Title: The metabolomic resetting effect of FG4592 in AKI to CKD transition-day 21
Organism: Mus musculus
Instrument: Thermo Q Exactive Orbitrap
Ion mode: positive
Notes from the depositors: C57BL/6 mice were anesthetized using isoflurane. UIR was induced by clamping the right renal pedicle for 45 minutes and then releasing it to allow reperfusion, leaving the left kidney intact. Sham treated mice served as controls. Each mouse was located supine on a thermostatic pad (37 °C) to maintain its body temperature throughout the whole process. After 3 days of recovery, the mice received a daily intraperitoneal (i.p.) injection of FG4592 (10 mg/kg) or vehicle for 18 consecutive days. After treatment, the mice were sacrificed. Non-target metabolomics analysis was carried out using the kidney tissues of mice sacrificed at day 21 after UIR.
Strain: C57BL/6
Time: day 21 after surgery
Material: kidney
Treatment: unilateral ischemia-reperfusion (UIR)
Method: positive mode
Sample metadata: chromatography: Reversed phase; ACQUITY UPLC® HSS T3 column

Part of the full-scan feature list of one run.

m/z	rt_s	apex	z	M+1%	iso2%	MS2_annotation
243.1	579	4.4e6	-	-	-	C12H10N4O2 [M+H]+
131.0	580	9.1e6	-	-	-
279.2	583	1.7e7	-	-	-
149.0	585	1.8e7	-	-	-
263.2	589	9.0e6	1	7	-
262.2	592	7.7e6	-	-	-
149.0	596	1.7e7	-	-	-
130.0	597	6.7e6	-	-	-
149.0	606	1.6e7	-	-	-
83.1	611	7.6e6	-	-	-
130.0	611	7.0e6	-	-	-
149.0	613	1.7e7	-	-	-
130.0	614	6.7e6	-	-	-
100.1	619	3.2e7	-	-	-
222.2	623	2.4e7	1	26	-	C14H24NO+
130.0	629	6.7e6	1	6	-
100.1	631	3.5e7	-	-	-
149.0	631	1.7e7	-	-	-
130.1	632	6.5e6	-	-	-
171.1	632	4.5e6	1	11	3
130.1	634	6.6e6	1	6	7
279.2	637	1.9e7	1	18	-
149.0	637	1.8e7	-	-	-
100.1	640	3.5e7	1	2	6
353.2	640	2.9e7	1	21	-
393.2	640	1.2e7	1	20	-
100.1	644	3.1e7	-	-	-
149.0	655	1.8e7	1	0	3
83.1	657	9.4e6	-	-	-
130.0	664	7.5e6	1	6	6
100.1	666	3.6e7	1	6	6
130.1	667	7.9e6	1	6	5
83.1	672	9.9e6	-	-	-
149.0	674	1.7e7	1	3	3
100.1	678	3.3e7	1	3	-
290.3	680	6.5e7	1	17	-
130.1	680	6.8e6	-	-	-
83.1	683	9.8e6	-	-	-
100.1	684	3.2e7	1	3	-
149.0	684	1.6e7	1	4	-
334.3	686	9.9e6	1	18	2	C18H40NO4+
130.1	686	7.0e6	1	2	-
219.2	687	1.0e7	1	17	2
313.2	689	1.0e7	1	20	21	C20H29N2O+
83.1	690	1.0e7	-	-	-
130.0	690	7.8e6	1	2	-
100.1	692	3.8e7	1	5	-
279.2	692	1.9e7	-	-	-
100.1	695	3.3e7	1	6	-
130.0	696	7.7e6	-	-	-
100.1	704	3.4e7	1	3	-
226.2	704	1.6e7	1	1	2	C13H24NO2+
130.1	704	7.4e6	-	-	-
244.2	705	4.7e6	-	-	-	C13H26NO3+
130.0	707	8.2e6	-	-	-
315.1	707	4.1e6	1	14	3	C17H19N2O4+
269.2	711	1.8e7	1	4	2
149.0	711	1.6e7	1	4	-
100.1	719	3.6e7	-	-	-
279.2	719	1.8e7	-	-	-
149.0	719	1.6e7	-	-	-
213.1	719	4.2e6	1	19	4
130.0	720	8.0e6	1	6	-
149.0	722	1.6e7	-	-	-
292.2	725	6.6e6	1	5	-
111.0	725	6.2e6	-	-	-
100.1	726	3.3e7	-	-	-
291.2	726	1.5e7	-	-	-
256.3	730	6.7e6	1	17	-	C16H33NO [M+H]+
384.3	733	6.6e6	-	-	-
256.3	736	7.4e6	1	17	4
110.0	736	4.9e6	-	-	-
318.3	737	3.9e7	-	-	-
83.1	737	1.6e7	-	-	-
319.3	738	7.9e7	1	10	-
230.2	738	1.9e7	1	3	-
362.3	738	1.6e7	-	-	-
288.3	740	3.2e7	-	-	-
130.0	740	8.9e6	-	-	-
256.3	740	7.0e6	-	-	-
100.1	741	3.3e7	1	6	-
363.3	741	2.6e7	1	12	-
406.4	741	2.4e7	1	22	4
384.3	741	1.6e7	1	21	-
428.3	741	9.4e6	1	21	-
100.1	743	3.3e7	1	6	-
149.0	743	1.6e7	-	-	-
288.3	744	1.4e8	-	-	-
256.3	744	5.6e6	-	-	-
288.3	746	1.1e8	-	-	-
100.1	746	3.3e7	1	6	-
244.3	746	1.5e7	-	-	-	C15H34NO+
272.3	746	7.2e6	1	16	-
318.3	746	4.8e6	1	22	-
288.3	747	4.1e7	-	-	-
295.2	747	9.3e6	1	21	-	C18H31O3+
288.3	750	5.3e8	1	19	2
100.1	750	3.1e7	1	5	6
244.3	750	2.2e7	1	16	2
467.3	750	1.3e7	1	31	5
